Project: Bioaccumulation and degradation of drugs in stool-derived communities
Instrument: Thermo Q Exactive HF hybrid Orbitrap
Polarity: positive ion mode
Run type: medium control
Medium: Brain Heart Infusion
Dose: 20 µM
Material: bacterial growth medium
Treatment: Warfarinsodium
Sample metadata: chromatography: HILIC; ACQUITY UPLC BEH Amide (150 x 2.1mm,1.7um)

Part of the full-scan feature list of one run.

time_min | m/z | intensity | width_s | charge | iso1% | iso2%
0.34 | 157.1336 | 4.5e6 | 1 | - | - | -
0.34 | 159.1493 | 4.4e6 | 1 | - | - | -
0.34 | 72.0813 | 4.2e6 | 3 | - | - | -
0.34 | 238.2279 | 4.0e6 | 1 | - | - | -
0.34 | 142.9621 | 3.0e6 | 2 | 1 | 13 | -
0.34 | 233.9149 | 2.7e6 | 1 | - | - | -
0.34 | 464.7228 | 2.7e6 | 2 | 1 | 19 | 26
0.34 | 182.1652 | 2.3e6 | 1 | - | - | -
0.34 | 144.1384 | 2.2e6 | 1 | - | - | -
0.34 | 235.9130 | 2.1e6 | 1 | - | - | -
0.34 | 142.9591 | 2.1e6 | 2 | 1 | 18 | -
0.34 | 140.9618 | 2.0e6 | 2 | - | - | -
0.34 | 115.1232 | 1.8e6 | 1 | - | - | -
0.34 | 88.0761 | 1.8e6 | 2 | - | - | -
0.34 | 211.1999 | 1.4e6 | 1 | - | - | -
0.34 | 145.9792 | 1.4e6 | 1 | - | - | -
0.34 | 286.8914 | 1.4e6 | 2 | - | - | -
0.34 | 186.1683 | 1.1e6 | 1 | - | - | -
0.34 | 291.8846 | 1.1e6 | 2 | - | - | -
0.34 | 96.0811 | 1.0e6 | 1 | - | - | -
0.34 | 98.0967 | 1.0e6 | 1 | - | - | -
0.34 | 125.1075 | 9.6e5 | 1 | - | - | -
0.34 | 156.1496 | 9.4e5 | 1 | - | - | -
0.34 | 137.1074 | 8.8e5 | 1 | - | - | -
0.34 | 130.0976 | 8.6e5 | 2 | - | - | -
0.34 | 462.7274 | 8.2e5 | 2 | - | - | -
0.34 | 118.1229 | 8.2e5 | 1 | - | - | -
0.34 | 141.9521 | 7.8e5 | 1 | - | - | -
0.34 | 212.0741 | 7.6e5 | 2 | - | - | -
0.34 | 143.1544 | 7.4e5 | 1 | - | - | -
0.34 | 147.9775 | 6.0e5 | 1 | - | - | -
0.34 | 141.9276 | 5.9e5 | 1 | - | - | -
0.34 | 112.0760 | 5.9e5 | 1 | - | - | -
0.34 | 114.9644 | 5.8e5 | 2 | - | - | -
0.34 | 70.0656 | 5.5e5 | 5 | - | - | -
0.34 | 314.8498 | 5.4e5 | 2 | - | - | -
0.34 | 114.9565 | 5.3e5 | 1 | - | - | -
0.34 | 163.9906 | 5.0e5 | 3 | - | - | -
0.34 | 142.1227 | 4.9e5 | 2 | - | - | -
0.34 | 146.9478 | 4.4e5 | 2 | - | - | -
0.34 | 99.0109 | 4.2e5 | 2 | - | - | -
0.34 | 338.8033 | 4.2e5 | 1 | - | - | -
0.34 | 368.7939 | 3.9e5 | 2 | - | - | -
0.34 | 98.9696 | 3.7e5 | 2 | - | - | -
0.34 | 285.8936 | 3.8e6 | 2 | - | - | -
0.34 | 143.9592 | 3.1e6 | 2 | - | - | -
0.34 | 118.0653 | 3.0e6 | 4 | - | - | -
0.34 | 86.0968 | 2.7e6 | 1 | - | - | -
0.34 | 336.8028 | 2.6e6 | 2 | - | - | -
0.34 | 505.7493 | 2.1e6 | 2 | - | - | -
0.34 | 303.9041 | 1.9e6 | 2 | - | - | -
0.34 | 364.7977 | 1.8e6 | 2 | 1 | 13 | 76
0.34 | 72.9376 | 1.7e6 | 2 | - | - | -
0.34 | 111.9686 | 1.6e6 | 2 | - | - | -
0.34 | 407.8245 | 1.5e6 | 3 | - | - | -
0.34 | 313.1436 | 1.4e6 | 12 | - | - | -
0.34 | 161.9697 | 1.2e6 | 2 | - | - | -
0.34 | 128.9509 | 1.2e6 | 3 | - | - | -
0.34 | 357.8235 | 1.2e6 | 2 | - | - | -
0.34 | 116.9722 | 1.0e6 | 1 | - | - | -
0.34 | 300.9206 | 9.8e5 | 2 | - | - | -
0.34 | 95.9738 | 9.2e5 | 1 | - | - | -
0.34 | 377.8292 | 8.4e5 | 2 | - | - | -
0.34 | 318.8868 | 7.7e5 | 3 | - | - | -
0.34 | 130.9666 | 7.6e5 | 2 | - | - | -
0.34 | 503.7538 | 6.4e5 | 1 | - | - | -
0.34 | 98.9618 | 6.2e5 | 2 | - | - | -
0.34 | 403.8288 | 5.8e5 | 1 | - | - | -
0.34 | 507.7501 | 5.7e5 | 2 | - | - | -
0.34 | 197.0009 | 5.5e5 | 4 | - | - | -
0.34 | 334.8074 | 5.1e5 | 1 | - | - | -
0.34 | 96.9616 | 5.0e5 | 3 | - | - | -
0.34 | 210.0586 | 4.9e5 | 2 | - | - | -
0.34 | 302.9213 | 4.7e5 | 1 | - | - | -
0.34 | 112.9562 | 4.6e5 | 2 | - | - | -
0.34 | 209.9462 | 4.6e5 | 3 | - | - | -
0.34 | 304.9027 | 4.4e5 | 2 | - | - | -
0.34 | 119.0898 | 4.2e5 | 3 | - | - | -
0.34 | 117.9800 | 3.8e5 | 1 | - | - | -
0.34 | 160.9695 | 3.7e5 | 3 | - | - | -
0.34 | 163.9650 | 3.7e5 | 2 | - | - | -
0.34 | 97.9674 | 3.6e5 | 1 | - | - | -
0.34 | 437.7968 | 3.5e5 | 2 | - | - | -
0.34 | 141.9905 | 3.4e5 | 2 | - | - | -
0.34 | 384.8084 | 3.3e5 | 1 | - | - | -
0.34 | 82.2279 | 3.3e5 | 2 | - | - | -
0.34 | 404.8279 | 3.2e5 | 1 | - | - | -
0.35 | 326.9202 | 3.3e6 | 3 | - | - | -
0.35 | 140.9959 | 3.1e6 | 4 | - | - | -
0.35 | 141.9834 | 2.2e6 | 3 | - | - | -
0.35 | 166.0976 | 1.7e6 | 3 | - | - | -
0.35 | 405.8242 | 1.6e6 | 3 | - | - | -
0.35 | 332.9111 | 1.1e6 | 3 | - | - | -
0.35 | 142.9912 | 1.1e6 | 6 | - | - | -
0.35 | 327.9180 | 9.7e5 | 3 | - | - | -
0.35 | 188.9786 | 9.0e5 | 6 | - | - | -
0.35 | 433.8195 | 8.6e5 | 3 | - | - | -
0.35 | 129.9587 | 8.4e5 | 4 | - | - | -
0.35 | 400.8454 | 6.9e5 | 3 | - | - | -
0.35 | 125.9724 | 5.0e5 | 3 | - | - | -
0.35 | 313.9289 | 4.5e5 | 3 | - | - | -
0.35 | 299.9129 | 3.5e5 | 2 | - | - | -
0.35 | 180.1595 | 1.5e6 | 12 | - | - | -
0.35 | 536.1657 | 1.3e6 | 2 | - | - | -
0.35 | 107.0706 | 1.2e6 | 13 | - | - | -
0.35 | 708.5119 | 7.7e5 | 2 | - | - | -
0.35 | 171.1492 | 7.5e5 | 14 | - | - | -
0.35 | 692.3457 | 7.1e5 | 2 | - | - | -
0.35 | 137.0001 | 6.7e5 | 7 | - | - | -
0.35 | 663.4541 | 6.4e5 | 2 | - | - | -
0.35 | 100.9325 | 6.0e5 | 6 | - | - | -
0.35 | 202.1228 | 5.4e5 | 13 | - | - | -
0.35 | 177.9798 | 5.3e5 | 3 | - | - | -
0.35 | 185.9833 | 5.0e5 | 7 | - | - | -
0.35 | 202.9962 | 4.8e5 | 2 | - | - | -
0.35 | 228.0075 | 4.5e5 | 3 | - | - | -
0.35 | 160.9646 | 3.8e5 | 3 | - | - | -
0.35 | 110.5187 | 3.2e5 | 3 | - | - | -
0.36 | 589.3971 | 4.7e6 | 2 | 1 | 37 | 12
0.36 | 102.1281 | 4.6e6 | 2 | - | - | -
0.36 | 680.4804 | 1.2e6 | 2 | 1 | 54 | -
0.36 | 279.1592 | 6.0e5 | 3 | - | - | -
0.36 | 207.1241 | 5.8e5 | 5 | - | - | -
0.36 | 654.3324 | 5.1e5 | 2 | - | - | -
0.36 | 419.3158 | 3.9e5 | 3 | - | - | -
0.37 | 488.1940 | 1.3e6 | 2 | - | - | -
0.37 | 403.2328 | 7.6e5 | 2 | - | - | -
0.37 | 152.9950 | 4.3e5 | 7 | - | - | -
0.37 | 109.5219 | 3.9e5 | 3 | - | - | -
0.37 | 86.0969 | 2.8e6 | 2 | - | - | -
0.37 | 477.3651 | 2.1e6 | 2 | - | - | -
0.37 | 614.4636 | 1.8e6 | 2 | - | - | -
0.37 | 325.2011 | 8.6e5 | 2 | - | - | -
0.37 | 182.9398 | 5.9e5 | 7 | - | - | -
0.37 | 218.1541 | 4.1e5 | 5 | - | - | -
0.38 | 205.1436 | 2.4e6 | 1 | - | - | -
0.38 | 177.1122 | 2.4e6 | 2 | - | - | -
0.38 | 605.3919 | 1.9e6 | 2 | 1 | 38 | -
0.38 | 226.0122 | 1.2e6 | 6 | - | - | -
0.38 | 207.1380 | 9.8e5 | 2 | - | - | -
0.38 | 338.3420 | 9.6e5 | 2 | - | - | -
0.38 | 230.1752 | 6.9e5 | 3 | - | - | -
0.38 | 460.3113 | 6.6e5 | 2 | - | - | -
0.38 | 188.1282 | 6.4e5 | 3 | - | - | -
0.38 | 384.3473 | 6.3e5 | 2 | - | - | -
0.38 | 158.1540 | 5.6e5 | 5 | - | - | -
0.38 | 120.0657 | 5.2e5 | 13 | - | - | -
0.38 | 346.2228 | 4.2e5 | 2 | - | - | -
0.38 | 228.1959 | 3.6e5 | 1 | - | - | -
0.38 | 537.5357 | 3.4e5 | 3 | - | - | -
0.39 | 559.1657 | 3.6e6 | 2 | 1 | 35 | 13
0.39 | 382.2014 | 3.6e6 | 2 | - | - | -
0.39 | 600.1919 | 3.2e6 | 2 | 1 | 28 | 24
0.39 | 179.1543 | 2.4e6 | 2 | - | - | -
0.39 | 454.2621 | 2.3e6 | 2 | - | - | -
0.39 | 239.1278 | 1.8e6 | 2 | - | - | -
0.39 | 213.1387 | 1.3e6 | 2 | - | - | -
0.39 | 380.3374 | 1.0e6 | 2 | - | - | -
0.39 | 147.1128 | 8.1e5 | 6 | - | - | -
0.39 | 147.0805 | 3.8e6 | 2 | - | - | -
0.39 | 77.5279 | 3.2e6 | 2 | - | - | -
0.39 | 326.1387 | 3.0e6 | 2 | - | - | -
0.39 | 310.6407 | 2.4e6 | 2 | - | - | -
0.39 | 359.3153 | 2.4e6 | 2 | - | - | -
0.39 | 617.2173 | 2.2e6 | 2 | 1 | 51 | -
0.39 | 130.0500 | 2.1e6 | 2 | - | - | -
0.39 | 307.5949 | 2.0e6 | 2 | - | - | -
0.39 | 500.2674 | 1.8e6 | 2 | - | - | -
0.39 | 248.1476 | 1.7e6 | 2 | - | - | -
0.39 | 121.0288 | 1.1e6 | 2 | - | - | -
0.39 | 217.1072 | 9.2e5 | 2 | - | - | -
0.39 | 129.0700 | 7.1e5 | 2 | - | - | -
0.39 | 174.9534 | 6.6e5 | 2 | - | - | -
0.39 | 82.7725 | 6.0e5 | 2 | - | - | -
0.39 | 175.1190 | 5.5e5 | 9 | - | - | -
0.39 | 504.2754 | 5.0e5 | 2 | - | - | -
0.39 | 393.2194 | 4.7e5 | 2 | - | - | -
0.40 | 211.0867 | 4.9e6 | 2 | - | - | -
0.40 | 234.1321 | 2.7e6 | 2 | - | - | -
0.40 | 77.5293 | 2.5e6 | 2 | - | - | -
0.40 | 426.2296 | 2.0e6 | 2 | - | - | -
0.40 | 639.1988 | 2.0e6 | 2 | - | - | -
0.40 | 472.2359 | 1.7e6 | 2 | - | - | -
0.40 | 172.9564 | 1.7e6 | 2 | - | - | -
0.40 | 135.0918 | 1.5e6 | 3 | - | - | -
0.40 | 369.2456 | 1.3e6 | 2 | - | - | -
0.40 | 313.2738 | 1.1e6 | 2 | - | - | -
0.40 | 308.1047 | 1.1e6 | 2 | - | - | -
0.40 | 188.0005 | 1.1e6 | 2 | - | - | -
0.40 | 376.3418 | 9.8e5 | 2 | - | - | -
0.40 | 189.0555 | 9.3e5 | 2 | - | - | -
0.40 | 151.1229 | 7.7e5 | 2 | - | - | -
0.40 | 440.2069 | 7.2e5 | 2 | - | - | -
0.40 | 178.1228 | 7.0e5 | 2 | - | - | -
0.40 | 250.1648 | 7.0e5 | 2 | - | - | -
0.40 | 529.1395 | 5.9e5 | 2 | - | - | -
0.41 | 531.1339 | 4.4e6 | 2 | 1 | 23 | 12
0.41 | 572.1605 | 4.0e6 | 2 | 1 | 33 | 27
0.41 | 401.2408 | 2.8e6 | 2 | - | - | -
0.41 | 222.1855 | 2.2e6 | 3 | - | - | -
0.41 | 355.2843 | 1.9e6 | 2 | - | - | -
0.41 | 348.3107 | 1.8e6 | 2 | - | - | -
0.41 | 308.1283 | 1.2e6 | 2 | - | - | -
0.41 | 91.0546 | 7.2e5 | 4 | - | - | -
0.41 | 150.0914 | 6.2e5 | 2 | - | - | -
0.41 | 99.0120 | 5.5e5 | 4 | - | - | -
0.41 | 327.2533 | 4.4e6 | 2 | - | - | -
0.41 | 345.2640 | 3.3e6 | 2 | - | - | -
0.41 | 73.0653 | 2.6e6 | 1 | - | - | -
0.41 | 434.2448 | 2.0e6 | 1 | - | - | -
0.41 | 119.0858 | 1.6e6 | 2 | - | - | -
0.41 | 164.1072 | 1.0e6 | 3 | - | - | -
0.41 | 341.9240 | 5.1e5 | 12 | - | - | -
0.41 | 240.1232 | 5.0e5 | 5 | - | - | -
0.41 | 181.9931 | 4.2e5 | 7 | - | - | -
0.42 | 231.0935 | 3.6e6 | 1 | - | - | -
0.42 | 138.0915 | 3.0e6 | 2 | - | - | -
0.42 | 151.0754 | 2.3e6 | 1 | - | - | -
0.42 | 218.1177 | 1.4e6 | 1 | - | - | -
0.42 | 133.0650 | 1.4e6 | 1 | - | - | -
0.42 | 229.1337 | 1.4e6 | 2 | - | - | -
0.42 | 194.1176 | 1.2e6 | 2 | - | - | -
0.42 | 251.1852 | 1.1e6 | 2 | - | - | -
0.42 | 219.1129 | 9.6e5 | 2 | - | - | -
0.42 | 450.3793 | 8.3e5 | 1 | - | - | -
0.42 | 236.1282 | 8.1e5 | 3 | - | - | -
0.42 | 343.2226 | 7.8e5 | 1 | - | - | -
0.42 | 215.1179 | 7.6e5 | 1 | - | - | -
0.42 | 315.1916 | 7.4e5 | 1 | - | - | -
0.42 | 242.1387 | 6.6e5 | 3 | - | - | -
0.42 | 356.1970 | 6.6e5 | 1 | - | - | -
0.42 | 115.0756 | 6.5e5 | 2 | - | - | -
0.42 | 148.0604 | 6.3e5 | 4 | - | - | -
0.42 | 174.0914 | 6.0e5 | 1 | - | - | -
0.42 | 183.1017 | 5.7e5 | 4 | - | - | -
0.42 | 233.1285 | 5.1e5 | 3 | - | - | -
0.42 | 142.1227 | 5.0e5 | 4 | - | - | -
0.42 | 200.1646 | 4.4e5 | 5 | - | - | -
0.42 | 186.1490 | 4.2e5 | 3 | - | - | -
0.42 | 80.0499 | 4.1e5 | 3 | - | - | -
0.42 | 235.1439 | 3.9e5 | 2 | - | - | -
0.43 | 231.1125 | 4.3e6 | 2 | - | - | -
0.43 | 200.9958 | 3.9e6 | 12 | - | - | -
0.43 | 181.1336 | 3.7e6 | 1 | - | - | -
0.43 | 88.1125 | 3.7e6 | 10 | - | - | -
0.43 | 213.1598 | 3.5e6 | 1 | - | - | -
0.43 | 227.1755 | 3.5e6 | 1 | - | - | -
0.43 | 111.0205 | 3.4e6 | 2 | - | - | -
0.43 | 207.1858 | 2.9e6 | 1 | - | - | -
0.43 | 181.9884 | 2.9e6 | 3 | - | - | -
0.43 | 393.1221 | 2.8e6 | 2 | 1 | 15 | -
0.43 | 224.0117 | 2.8e6 | 7 | - | - | -
0.43 | 116.1436 | 2.7e6 | 2 | - | - | -
0.43 | 326.9201 | 2.7e6 | 3 | - | - | -
0.43 | 359.8189 | 2.6e6 | 2 | - | - | -
0.43 | 110.5221 | 2.5e6 | 2 | - | - | -
0.43 | 193.1337 | 2.5e6 | 1 | - | - | -
0.43 | 422.3478 | 2.3e6 | 1 | - | - | -
0.43 | 430.2007 | 2.3e6 | 2 | - | - | -
0.43 | 207.1130 | 2.2e6 | 3 | - | - | -
0.43 | 368.1270 | 2.1e6 | 1 | - | - | -
0.43 | 138.0551 | 2.0e6 | 7 | - | - | -
0.43 | 178.0864 | 1.9e6 | 2 | - | - | -
0.43 | 170.1176 | 1.9e6 | 2 | - | - | -
0.43 | 354.1115 | 1.9e6 | 2 | - | - | -
0.43 | 274.2742 | 1.8e6 | 1 | - | - | -
0.43 | 179.1180 | 1.8e6 | 2 | - | - | -
0.43 | 256.1594 | 1.8e6 | 1 | - | - | -
0.43 | 102.0553 | 1.7e6 | 1 | - | - | -
0.43 | 433.8193 | 1.7e6 | 2 | - | - | -
0.43 | 356.2545 | 1.7e6 | 1 | - | - | -
0.43 | 285.8937 | 1.7e6 | 2 | - | - | -
0.43 | 196.1334 | 1.7e6 | 2 | - | - | -
0.43 | 261.1600 | 1.7e6 | 2 | - | - | -
0.43 | 223.9885 | 1.7e6 | 13 | - | - | -
0.43 | 241.1698 | 1.6e6 | 1 | - | - | -
0.43 | 95.0608 | 1.6e6 | 1 | - | - | -
0.43 | 168.1020 | 1.5e6 | 7 | - | - | -
0.43 | 209.1286 | 1.5e6 | 10 | - | - | -
0.43 | 184.1334 | 1.5e6 | 1 | - | - | -
0.43 | 120.0446 | 1.5e6 | 2 | - | - | -
0.43 | 230.1177 | 1.4e6 | 1 | - | - | -
0.43 | 305.2184 | 1.4e6 | 1 | - | - | -
0.43 | 182.1177 | 1.4e6 | 3 | - | - | -
0.43 | 405.8243 | 1.4e6 | 1 | - | - | -
0.43 | 112.0182 | 1.3e6 | 6 | - | - | -
0.43 | 130.1592 | 1.3e6 | 1 | - | - | -
0.43 | 246.8624 | 1.3e6 | 2 | - | - | -
0.43 | 350.1005 | 1.3e6 | 1 | - | - | -
0.43 | 311.0690 | 1.2e6 | 2 | - | - | -
0.43 | 332.9110 | 1.2e6 | 2 | - | - | -
0.43 | 453.3078 | 1.2e6 | 2 | - | - | -
0.43 | 169.9774 | 1.2e6 | 7 | - | - | -
0.43 | 301.2124 | 1.2e6 | 2 | - | - | -
0.43 | 342.1813 | 1.2e6 | 2 | - | - | -
0.43 | 195.1494 | 1.2e6 | 2 | - | - | -
0.43 | 327.9181 | 1.2e6 | 2 | - | - | -
0.43 | 253.1547 | 1.2e6 | 1 | - | - | -
0.43 | 196.0969 | 1.2e6 | 8 | - | - | -
0.43 | 183.1493 | 1.1e6 | 2 | - | - | -
0.43 | 166.1228 | 1.1e6 | 2 | - | - | -
0.43 | 97.0652 | 1.1e6 | 1 | - | - | -
0.43 | 140.0707 | 1.0e6 | 3 | - | - | -
0.43 | 418.2339 | 1.0e6 | 1 | - | - | -
0.43 | 267.1706 | 1.0e6 | 1 | - | - | -
0.43 | 223.1442 | 1.0e6 | 1 | - | - | -
0.43 | 193.0973 | 9.4e5 | 3 | - | - | -
0.43 | 190.0863 | 9.4e5 | 2 | - | - | -
0.43 | 83.0608 | 9.4e5 | 2 | - | - | -
0.43 | 65.0061 | 9.4e5 | 2 | - | - | -
0.43 | 317.2073 | 9.2e5 | 1 | - | - | -
0.43 | 219.1746 | 9.1e5 | 1 | - | - | -
0.43 | 201.1024 | 9.0e5 | 1 | - | - | -
0.43 | 505.7493 | 8.4e5 | 2 | - | - | -
0.43 | 303.9041 | 8.4e5 | 2 | - | - | -
0.43 | 173.0922 | 8.0e5 | 2 | - | - | -
0.43 | 89.0601 | 8.0e5 | 8 | - | - | -
0.43 | 384.2132 | 7.8e5 | 1 | - | - | -
0.43 | 136.0758 | 7.8e5 | 6 | - | - | -
0.43 | 407.8244 | 7.7e5 | 2 | - | - | -
0.43 | 241.0971 | 7.6e5 | 2 | - | - | -
0.43 | 224.1282 | 7.5e5 | 2 | - | - | -
0.43 | 247.1442 | 7.5e5 | 2 | - | - | -
0.43 | 212.1414 | 7.5e5 | 2 | - | - | -
0.43 | 179.0815 | 7.1e5 | 1 | - | - | -
0.43 | 191.1180 | 7.0e5 | 2 | - | - | -
0.43 | 208.0971 | 6.9e5 | 2 | - | - | -
0.43 | 148.0757 | 6.9e5 | 2 | - | - | -
0.43 | 107.5176 | 6.9e5 | 3 | - | - | -
0.43 | 336.2019 | 6.7e5 | 1 | - | - | -
0.43 | 361.0846 | 6.4e5 | 2 | - | - | -
0.43 | 169.1337 | 6.2e5 | 2 | - | - | -
0.43 | 269.1496 | 6.1e5 | 1 | - | - | -
0.43 | 194.0813 | 5.8e5 | 1 | - | - | -
0.43 | 343.0581 | 5.7e5 | 3 | - | - | -
0.43 | 221.1286 | 5.5e5 | 3 | - | - | -
0.43 | 318.7925 | 5.5e5 | 1 | - | - | -
0.43 | 235.1078 | 5.5e5 | 2 | - | - | -
0.43 | 205.0174 | 5.3e5 | 3 | - | - | -
0.43 | 206.0812 | 5.2e5 | 3 | - | - | -
0.43 | 160.0969 | 5.2e5 | 2 | - | - | -
0.43 | 234.1126 | 5.0e5 | 2 | - | - | -
0.43 | 246.1128 | 4.7e5 | 2 | - | - | -
0.43 | 183.0291 | 4.7e5 | 5 | - | - | -
0.43 | 257.1287 | 4.4e5 | 2 | - | - | -
0.43 | 101.0600 | 3.5e5 | 5 | - | - | -
0.43 | 225.1597 | 3.4e5 | 2 | - | - | -
0.43 | 79.0217 | 3.8e6 | 7 | - | - | -
0.43 | 86.0969 | 3.3e6 | 3 | - | - | -
0.43 | 210.1126 | 2.6e6 | 5 | - | - | -
0.43 | 386.0801 | 2.6e6 | 3 | 1 | 19 | -
0.43 | 90.0553 | 2.2e6 | 15 | - | - | -
0.43 | 158.0813 | 1.5e6 | 9 | - | - | -
0.43 | 532.0104 | 9.8e5 | 1 | - | - | -
0.43 | 88.0761 | 8.9e5 | 5 | - | - | -
0.43 | 61.2815 | 7.4e5 | 2 | - | - | -
0.43 | 122.0603 | 7.4e5 | 2 | - | - | -
0.43 | 252.1708 | 7.1e5 | 2 | - | - | -
0.43 | 177.1023 | 6.1e5 | 4 | - | - | -
0.43 | 358.1765 | 5.9e5 | 3 | - | - | -
0.43 | 175.0867 | 5.6e5 | 3 | - | - | -
0.44 | 183.1129 | 3.4e6 | 7 | - | - | -
0.44 | 186.1126 | 8.1e5 | 3 | - | - | -
0.44 | 146.0813 | 7.5e5 | 2 | - | - | -
0.44 | 169.0609 | 5.9e5 | 2 | - | - | -
0.44 | 91.0216 | 4.9e5 | 4 | - | - | -
0.45 | 370.0521 | 2.0e6 | 3 | 1 | 17 | -
0.45 | 130.0864 | 1.2e6 | 9 | - | - | -
0.45 | 170.0812 | 8.6e5 | 7 | - | - | -
0.45 | 311.1963 | 6.8e5 | 3 | - | - | -
0.45 | 107.0528 | 6.7e5 | 6 | - | - | -
0.45 | 160.0758 | 6.3e5 | 4 | - | - | -
0.45 | 127.0868 | 5.4e5 | 2 | - | - | -
0.45 | 107.0330 | 4.9e5 | 2 | - | - | -
0.45 | 130.0654 | 4.0e5 | 6 | - | - | -
0.45 | 119.0606 | 3.9e5 | 2 | - | - | -
0.45 | 270.1239 | 3.9e5 | 5 | - | - | -
0.45 | 327.0083 | 3.4e5 | 7 | - | - | -
0.45 | 170.0636 | 3.4e5 | 8 | - | - | -
0.45 | 188.0931 | 3.1e6 | 2 | - | - | -
0.45 | 124.0759 | 1.9e6 | 3 | - | - | -
0.45 | 108.0811 | 1.9e6 | 2 | - | - | -
0.45 | 133.0762 | 1.5e6 | 2 | - | - | -
0.45 | 300.1709 | 8.9e5 | 2 | - | - | -
0.45 | 192.1132 | 8.8e5 | 2 | - | - | -
0.45 | 286.1551 | 6.3e5 | 3 | - | - | -
0.45 | 104.0709 | 5.6e5 | 14 | - | - | -
0.45 | 384.0643 | 4.1e5 | 2 | - | - | -
0.45 | 195.1227 | 4.0e5 | 4 | - | - | -
0.45 | 174.0761 | 3.8e5 | 5 | - | - | -
0.45 | 105.9543 | 3.7e5 | 5 | - | - | -
0.45 | 113.1076 | 3.4e5 | 5 | - | - | -
0.46 | 114.0916 | 4.8e6 | 6 | 1 | 7 | -
0.46 | 122.0966 | 3.8e6 | 4 | 1 | 8 | -
0.46 | 220.1445 | 2.3e6 | 7 | - | - | -
0.46 | 151.0867 | 1.7e6 | 8 | - | - | -
0.46 | 61.0402 | 1.2e6 | 8 | - | - | -
0.46 | 379.1065 | 9.4e5 | 4 | - | - | -
0.46 | 318.8869 | 5.6e5 | 3 | - | - | -
0.46 | 268.0507 | 4.7e5 | 2 | - | - | -
